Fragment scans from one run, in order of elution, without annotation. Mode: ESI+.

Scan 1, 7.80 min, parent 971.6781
{"masses": [199.019, 329.213, 377.189, 377.269, 378.262, 409.050, 459.381, 460.387, 463.338, 617.314, 617.406, 618.350, 618.405, 619.445, 895.290],
 "heights": [100, 5, 6, 51, 25, 6, 16, 5, 7, 6, 55, 8, 23, 7, 6]}

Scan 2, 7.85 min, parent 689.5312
{"masses": [133.081, 174.106, 331.225, 332.228, 335.254, 377.196, 377.265, 378.265, 379.272, 687.444],
 "heights": [3, 2, 3, 6, 18, 4, 100, 27, 6, 3]}

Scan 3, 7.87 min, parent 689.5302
{"masses": [157.098, 218.154, 331.226, 332.199, 332.232, 333.149, 335.258, 336.260, 363.256, 377.266, 378.266, 379.270, 687.484],
 "heights": [3, 3, 10, 5, 6, 3, 23, 7, 3, 100, 29, 3, 2]}

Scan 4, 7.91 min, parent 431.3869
{"masses": [95.086, 119.084, 123.122, 124.088, 137.095, 147.114, 151.073, 165.088, 166.096, 197.121, 204.099, 214.129, 281.133],
 "heights": [7, 12, 6, 7, 30, 10, 66, 100, 21, 6, 6, 8, 5]}

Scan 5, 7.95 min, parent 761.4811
{"masses": [89.063, 123.107, 133.085, 153.073, 174.006, 175.141, 184.073, 204.097, 205.145, 213.119, 235.140, 263.136, 268.732, 285.118, 337.154, 396.327, 403.262, 419.155, 433.237, 453.270, 460.360, 480.284, 517.382, 584.308, 618.401, 618.438, 664.436, 717.449, 717.479, 761.484],
 "heights": [3, 2, 2, 2, 2, 3, 7, 2, 2, 2, 3, 2, 2, 4, 3, 2, 4, 3, 2, 2, 2, 3, 2, 2, 2, 3, 5, 3, 3, 100]}

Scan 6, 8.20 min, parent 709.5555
{"masses": [87.047, 137.133, 293.241, 350.269, 351.308, 353.265, 354.268, 355.203, 356.203, 377.271, 378.269, 379.232, 379.282, 380.283, 381.299, 409.297, 413.407, 707.492],
 "heights": [3, 3, 3, 4, 3, 100, 14, 3, 3, 11, 4, 3, 63, 18, 3, 4, 3, 3]}

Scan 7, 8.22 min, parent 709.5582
{"masses": [89.060, 306.282, 335.267, 343.218, 350.211, 351.252, 353.196, 353.263, 354.268, 355.271, 377.278, 378.266, 379.281, 380.286, 381.284, 570.464, 679.437, 705.468, 707.443],
 "heights": [3, 5, 4, 3, 3, 3, 5, 100, 16, 7, 3, 4, 91, 27, 8, 3, 3, 4, 3]}

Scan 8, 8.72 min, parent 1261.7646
{"masses": [81.027, 168.060, 204.085, 205.091, 366.139, 367.148, 572.538],
 "heights": [6, 4, 28, 4, 100, 17, 9]}

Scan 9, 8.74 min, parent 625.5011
{"masses": [95.090, 145.102, 149.116, 166.968, 177.053, 189.154, 217.032, 261.219, 270.983, 279.233, 282.285, 287.946, 291.939, 292.929, 331.961, 393.974, 413.977, 415.976, 477.993, 540.004, 541.011, 558.022, 621.888, 621.932, 622.032, 623.036],
 "heights": [2, 2, 3, 2, 2, 2, 3, 2, 2, 4, 2, 3, 2, 2, 4, 5, 5, 3, 4, 21, 5, 3, 5, 4, 100, 25]}

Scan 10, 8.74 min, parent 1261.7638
{"masses": [84.048, 144.066, 186.079, 204.083, 366.137, 367.141, 368.143, 426.723, 529.205, 548.333, 572.523, 689.049, 743.774],
 "heights": [3, 4, 9, 17, 100, 24, 6, 3, 3, 3, 5, 3, 4]}

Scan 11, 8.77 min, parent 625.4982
{"masses": [161.135, 167.004, 267.943, 270.974, 279.231, 287.945, 290.930, 353.958, 393.973, 433.989, 455.983, 457.973, 475.991, 477.990, 540.004, 541.011, 558.013, 559.022, 621.927, 622.027, 623.030, 625.493],
 "heights": [2, 2, 2, 2, 3, 2, 2, 3, 8, 2, 3, 3, 4, 5, 15, 5, 6, 3, 3, 100, 31, 2]}

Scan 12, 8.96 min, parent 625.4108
{"masses": [122.973, 122.991, 168.010, 184.888, 185.034, 186.960, 189.106, 248.978, 280.231, 280.816, 287.948, 289.944, 316.939, 331.951, 352.920, 393.959, 394.956, 408.209, 411.971, 414.954, 415.932, 415.981, 441.368, 455.986, 457.984, 460.233, 475.995, 477.039, 477.974, 478.999, 540.007, 541.004, 558.020, 622.032, 622.953, 623.025],
 "heights": [3, 4, 3, 3, 3, 4, 3, 5, 4, 3, 3, 4, 3, 10, 3, 5, 3, 3, 4, 3, 3, 4, 3, 3, 5, 3, 3, 3, 4, 4, 29, 8, 6, 100, 7, 34]}

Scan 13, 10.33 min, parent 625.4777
{"masses": [124.088, 135.123, 149.137, 177.046, 241.933, 288.010, 331.949, 353.923, 353.950, 393.971, 413.972, 417.980, 476.004, 477.987, 479.005, 539.923, 540.012, 541.019, 558.009, 622.030, 622.945, 623.033, 623.464, 625.487],
 "heights": [3, 3, 2, 3, 2, 3, 4, 3, 3, 5, 3, 3, 4, 3, 4, 2, 9, 7, 4, 100, 4, 24, 3, 5]}

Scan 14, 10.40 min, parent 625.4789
{"masses": [118.000, 190.977, 195.093, 235.200, 241.120, 246.113, 247.933, 275.208, 288.927, 312.279, 364.228, 393.969, 415.965, 416.959, 458.008, 477.991, 478.985, 540.003, 558.007, 621.947, 622.029, 623.024],
 "heights": [3, 4, 2, 2, 3, 3, 3, 3, 3, 2, 3, 3, 2, 3, 4, 6, 4, 11, 10, 4, 100, 27]}

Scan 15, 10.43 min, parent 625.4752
{"masses": [105.984, 109.105, 145.112, 197.078, 247.995, 274.916, 309.911, 311.953, 331.953, 391.976, 455.974, 476.002, 477.991, 539.990, 540.973, 541.017, 550.393, 558.029, 559.022, 621.925, 622.027, 623.029, 623.454],
 "heights": [4, 5, 4, 3, 4, 7, 4, 4, 6, 4, 5, 6, 13, 12, 4, 7, 3, 6, 5, 5, 100, 54, 4]}

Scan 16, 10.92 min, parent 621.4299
{"masses": [176.062, 216.919, 260.942, 390.873, 422.999, 539.324, 619.358, 619.514],
 "heights": [68, 100, 45, 48, 54, 47, 46, 52]}

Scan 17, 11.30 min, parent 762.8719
{"masses": [115.075, 117.084, 157.121, 177.110, 186.121, 206.142, 215.140, 216.914, 218.923, 226.958, 228.816, 233.174, 248.163, 267.164, 273.184, 291.215, 302.210, 342.210, 351.226, 352.877, 380.247, 380.725, 389.253, 438.121, 438.292, 438.798, 447.284, 448.295, 467.311, 505.329, 554.869, 621.438, 629.522, 679.471, 680.451, 737.509],
 "heights": [70, 37, 75, 51, 100, 46, 46, 78, 46, 58, 73, 62, 34, 64, 73, 37, 44, 38, 54, 35, 84, 35, 82, 34, 55, 50, 78, 48, 99, 60, 53, 44, 48, 58, 50, 65]}

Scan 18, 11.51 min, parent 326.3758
{"masses": [184.206, 185.211, 186.223, 187.223, 326.374],
 "heights": [12, 5, 90, 14, 100]}

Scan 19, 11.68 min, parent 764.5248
{"masses": [99.082, 101.072, 117.090, 157.109, 159.131, 175.130, 177.117, 186.118, 215.147, 233.153, 233.177, 244.165, 247.833, 273.187, 286.851, 302.207, 313.204, 351.216, 380.247, 389.244, 409.258, 409.768, 438.290, 447.296, 466.320, 467.806, 525.345, 554.373, 554.867, 621.418, 639.382, 639.495, 640.491, 679.454, 737.502, 764.526],
 "heights": [9, 100, 12, 12, 7, 9, 8, 12, 10, 7, 7, 12, 12, 9, 10, 7, 7, 11, 8, 7, 10, 8, 10, 9, 7, 9, 9, 14, 13, 7, 7, 56, 25, 11, 9, 78]}

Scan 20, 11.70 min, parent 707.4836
{"masses": [157.114, 303.234, 337.270, 359.254, 437.207, 495.262, 551.333, 571.380, 639.360, 639.498, 640.435, 640.499, 641.507],
 "heights": [5, 8, 9, 15, 6, 10, 6, 5, 7, 100, 13, 55, 12]}

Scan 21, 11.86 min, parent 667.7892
{"masses": [117.089, 175.136, 186.122, 209.134, 215.138, 226.951, 233.176, 244.170, 247.822, 248.167, 267.192, 270.973, 273.186, 291.216, 313.196, 325.212, 331.209, 342.228, 351.228, 380.246, 389.247, 409.264, 438.284, 438.796, 445.273, 447.307, 448.299, 467.305, 467.818, 505.359, 526.357, 563.380, 564.380, 621.402, 665.512, 667.787],
 "heights": [6, 8, 5, 7, 11, 10, 5, 13, 5, 4, 4, 6, 9, 5, 9, 8, 7, 5, 8, 13, 18, 11, 14, 6, 5, 6, 5, 4, 8, 7, 5, 13, 5, 6, 7, 100]}

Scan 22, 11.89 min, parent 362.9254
{"masses": [90.977, 91.055, 92.982, 134.025, 147.003, 156.984, 158.904, 158.963, 160.032, 161.018, 162.994, 176.051, 226.944, 227.027, 268.298, 293.167, 360.361, 361.244, 361.349],
 "heights": [100, 5, 4, 5, 4, 15, 4, 81, 4, 4, 5, 5, 5, 7, 12, 4, 8, 7, 4]}

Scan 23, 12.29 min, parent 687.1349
{"masses": [117.089, 157.100, 175.129, 186.122, 206.138, 215.147, 233.172, 234.177, 244.170, 247.826, 267.179, 273.179, 302.207, 322.213, 331.213, 342.215, 351.226, 371.234, 380.241, 389.253, 409.273, 437.789, 438.292, 438.783, 447.291, 448.288, 467.303, 467.814, 505.333, 506.328, 525.341, 563.287, 563.366, 679.446, 685.439, 687.139],
 "heights": [18, 10, 10, 33, 8, 12, 10, 9, 11, 12, 15, 10, 10, 9, 9, 10, 10, 8, 10, 13, 16, 8, 19, 7, 14, 9, 17, 9, 14, 8, 8, 7, 15, 10, 43, 100]}

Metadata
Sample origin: Mus musculus
Instrument: maXis
Sample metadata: background: antibiotic treated (ampicillin, vancomycin, neomycin, metronidazole); extract: methanol-water (7:3); method: C18 reverse phase, ESI positive, maXis Impact HD; health: healthy; material: feces; treatment: gavage of Taurocholic acid
Study: Antibiotic Mice All Tissue
Tags: Antibiotics, Bile Acids, Mice tissue
